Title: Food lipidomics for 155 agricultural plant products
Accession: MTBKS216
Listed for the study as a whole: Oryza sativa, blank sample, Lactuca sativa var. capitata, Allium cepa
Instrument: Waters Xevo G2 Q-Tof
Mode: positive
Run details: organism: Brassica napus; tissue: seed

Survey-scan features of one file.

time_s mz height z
417 1016.8884 8.1e2 -
417 1076.8835 7.5e2 -
417 421.3180 6.5e2 -
417 786.6608 5.4e2 -
417 834.7025 5.2e2 -
417 485.4291 4.6e2 -
417 1040.8841 4.5e2 -
417 924.7865 3.3e2 -
417 916.7898 1.6e3 -
417 1026.8339 1.5e3 -
417 1011.8357 1.4e3 -
417 1028.8456 1.1e3 -
417 1004.8525 8.5e2 -
417 226.1847 8.4e2 -
417 929.8026 5.8e2 -
417 1044.8295 5.6e2 -
417 504.3245 5.1e2 -
417 953.7711 4.7e2 -
417 171.1311 3.8e2 -
417 1018.8718 3.2e2 -
418 1000.8195 2.0e3 -
418 916.7721 1.4e3 -
418 428.3753 1.1e3 -
418 965.7839 1.0e3 -
418 519.2965 7.9e2 -
418 385.3403 5.2e2 -
418 973.8042 5.2e2 -
418 990.8690 4.8e2 -
418 379.3367 3.3e2 -
418 966.8003 1.7e3 -
418 171.1501 1.7e3 -
418 930.7734 1.3e3 -
418 371.3142 1.0e3 -
418 894.7179 6.3e2 -
418 548.5427 5.0e2 -
418 1059.8857 4.8e2 -
418 890.7651 1.9e3 -
418 987.8219 1.8e3 -
418 1040.8671 1.4e3 -
418 999.8311 8.9e2 -
